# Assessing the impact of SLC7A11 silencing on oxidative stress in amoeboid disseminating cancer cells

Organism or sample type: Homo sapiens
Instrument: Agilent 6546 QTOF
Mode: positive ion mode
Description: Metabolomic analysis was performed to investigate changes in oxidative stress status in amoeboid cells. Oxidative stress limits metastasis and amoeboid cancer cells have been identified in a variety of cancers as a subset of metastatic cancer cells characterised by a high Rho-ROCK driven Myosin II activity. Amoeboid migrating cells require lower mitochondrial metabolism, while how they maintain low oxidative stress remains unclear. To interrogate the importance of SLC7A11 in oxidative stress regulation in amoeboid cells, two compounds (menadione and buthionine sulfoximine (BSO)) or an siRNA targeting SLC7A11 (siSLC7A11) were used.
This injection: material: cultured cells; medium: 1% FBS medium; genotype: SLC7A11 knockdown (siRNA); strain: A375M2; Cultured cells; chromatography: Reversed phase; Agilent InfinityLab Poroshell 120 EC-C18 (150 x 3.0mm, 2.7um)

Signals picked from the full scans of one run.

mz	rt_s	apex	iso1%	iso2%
560.467	8	2.0e4	41	-
927.664	8	8.3e3	81	-
525.285	8	8.2e3	-	-
329.213	8	8.1e3	-	-
413.264	8	7.6e3	-	-
657.362	8	6.6e3	-	-
701.390	8	6.3e3	-	-
614.479	8	4.6e3	-	-
574.458	9	2.1e4	46	-
101.106	9	1.7e4	-	-
350.890	9	1.7e4	-	-
104.106	9	1.1e4	-	-
475.323	9	6.4e3	-	-
282.903	10	1.9e4	-	-
412.861	10	9.7e3	-	-
217.103	10	9.3e3	-	-
134.099	10	7.2e3	-	-
396.883	10	6.8e3	-	-
266.925	10	5.8e3	-	-
542.818	10	4.6e3	-	-
328.896	11	1.7e4	-	-
474.830	11	1.4e4	-	-
599.362	11	1.3e4	41	-
170.927	11	1.2e4	-	-
218.909	11	1.1e4	-	-
458.853	11	9.7e3	-	-
215.920	11	7.8e3	-	-
182.961	11	7.8e3	-	-
355.367	11	7.1e3	-	-
111.009	11	5.5e3	-	-
162.973	12	1.9e4	-	-
385.170	12	7.6e3	-	-
125.985	12	7.4e3	-	-
232.889	12	6.0e3	-	-
401.164	12	4.6e3	-	-
186.006	13	2.3e4	-	-
100.956	13	8.0e3	-	-
382.821	13	7.6e3	-	-
210.887	13	7.4e3	-	-
126.966	13	6.5e3	-	-
220.882	13	6.3e3	-	-
140.001	14	1.9e4	-	-
168.912	14	1.1e4	-	-
145.909	14	6.4e3	-	-
174.877	15	1.6e4	-	-
366.845	15	4.7e3	-	-
143.153	16	9.0e3	-	-
302.860	16	4.5e3	-	-
160.180	17	2.1e4	13	-
252.864	17	1.4e4	-	-
320.850	17	7.4e3	-	-
160.923	17	4.6e3	-	-
233.890	19	1.2e4	-	-
109.941	19	7.1e3	-	-
120.935	20	1.5e4	-	-
282.892	20	1.4e4	23	22
450.808	20	1.2e4	-	-
118.947	20	1.1e4	-	-
304.885	20	6.6e3	-	-
512.777	20	5.9e3	-	-
334.845	20	5.0e3	-	-
224.885	21	8.1e3	-	-
340.845	21	6.1e3	-	-
185.892	21	5.8e3	-	-
466.773	21	5.5e3	-	-
116.088	21	5.2e3	-	-
218.888	22	8.6e3	-	-
642.737	22	7.5e3	-	-
456.825	22	5.3e3	-	-
255.943	23	9.7e3	-	-
626.766	23	8.8e3	-	-
225.901	23	5.4e3	-	-
100.963	23	5.2e3	-	-
107.962	23	4.8e3	-	-
242.916	23	4.6e3	-	-
648.750	24	5.5e3	-	-
288.840	24	4.5e3	-	-
626.771	25	1.1e4	-	-
410.816	25	9.3e3	-	-
632.785	25	5.8e3	-	-
197.923	25	5.6e3	-	-
205.912	25	4.7e3	-	-
434.843	26	1.3e4	-	-
321.872	26	6.2e3	-	-
808.746	26	5.6e3	-	-
824.712	26	5.2e3	-	-
196.916	27	1.6e4	-	-
610.805	27	1.2e4	-	-
802.733	27	1.0e4	-	-
418.876	27	5.9e3	-	-
409.852	27	5.5e3	-	-
818.697	27	5.1e3	-	-
604.790	28	1.7e4	-	-
560.467	28	1.3e4	34	-
978.695	28	8.3e3	-	-
206.928	28	7.7e3	-	-
302.897	28	5.6e3	-	-
802.746	28	5.6e3	-	-
824.719	28	4.9e3	-	-
434.336	28	4.6e3	-	-
984.710	28	4.6e3	-	-
532.437	29	7.6e3	43	-
780.752	30	1.5e4	-	-
118.085	30	1.0e4	-	-
956.715	31	1.2e4	-	-
414.850	31	6.9e3	-	-
1138.704	31	5.2e3	-	-
750.804	31	4.6e3	-	-
466.327	32	1.0e4	38	-
103.955	32	6.2e3	-	-
1276.703	33	5.4e3	-	-
100.075	33	4.6e3	-	-
358.881	34	7.2e3	-	-
1292.672	35	1.2e4	-	-
1490.610	35	4.8e3	-	-
126.054	36	2.4e4	-	-
590.802	36	1.2e4	-	-
568.846	36	6.1e3	-	-
1316.634	36	5.9e3	-	-
198.961	37	1.4e4	-	-
528.896	37	1.4e4	-	-
1102.721	37	8.4e3	-	-
1132.677	37	8.3e3	-	-
1109.696	37	5.0e3	-	-
560.468	37	4.9e3	-	-
904.780	38	1.2e4	-	-
1080.743	38	1.1e4	-	-
1270.692	38	6.8e3	-	-
918.768	39	1.8e4	-	-
574.834	39	1.1e4	-	-
1254.725	39	7.2e3	-	-
391.883	39	6.7e3	-	-
757.769	39	5.1e3	-	-
1294.654	39	5.0e3	-	-
1452.669	39	4.8e3	-	-
1122.718	39	4.8e3	-	-
104.106	39	4.7e3	-	-
728.818	40	1.4e4	-	-
581.808	40	1.2e4	-	-
766.765	40	1.0e4	-	-
704.859	40	9.0e3	-	-
926.759	40	7.8e3	-	-
1132.690	40	6.9e3	-	-
978.702	40	4.7e3	-	-
619.754	40	4.6e3	-	-
114.091	40	4.6e3	-	-
750.796	41	8.1e3	-	-
942.726	41	7.6e3	-	-
880.821	41	6.4e3	-	-
159.963	41	6.0e3	-	-
1430.688	41	4.7e3	-	-
604.792	42	9.1e3	-	-
942.742	42	5.9e3	-	-
1056.784	42	5.5e3	-	-
354.859	42	5.2e3	-	-
551.866	42	5.2e3	-	-
1140.666	42	4.8e3	-	-
1278.682	42	4.5e3	-	-
338.881	42	4.5e3	-	-
902.800	43	1.4e4	-	-
1490.623	44	4.9e3	-	-
1484.601	44	4.8e3	-	-
1278.690	44	4.6e3	-	-
726.838	45	2.0e4	-	-
924.781	45	1.3e4	16	18
1078.764	45	1.3e4	13	-
1276.707	45	7.3e3	-	-
923.007	45	6.9e3	27	-
1314.652	45	6.4e3	-	-
764.785	46	2.2e4	12	19
1116.708	46	1.5e4	18	60
1094.731	46	1.5e4	13	-
1314.667	46	6.1e3	-	-
1308.640	46	6.0e3	-	-
109.004	46	5.7e3	-	-
770.808	46	4.6e3	-	-
1100.743	47	9.6e3	19	-
1468.635	47	7.7e3	-	-
178.974	47	6.7e3	-	-
1298.685	47	5.5e3	-	-
252.143	48	1.5e4	-	-
392.883	48	7.9e3	-	-
1254.729	48	7.2e3	-	-
356.892	49	9.9e3	-	-
1270.694	49	5.7e3	-	-
160.964	50	5.2e3	-	-
567.846	50	5.1e3	-	-
1490.607	50	5.0e3	-	-
394.872	52	7.1e3	-	-
572.857	53	1.6e4	-	-
946.763	54	7.7e3	-	-
1292.680	54	7.6e3	-	-
140.957	55	4.7e3	-	-
940.747	56	1.7e4	14	-
748.819	56	1.3e4	-	-
405.845	56	1.1e4	-	-
419.085	56	6.4e3	36	-
196.916	57	1.3e4	-	-
1122.728	57	6.2e3	-	-
375.904	58	9.6e3	-	-
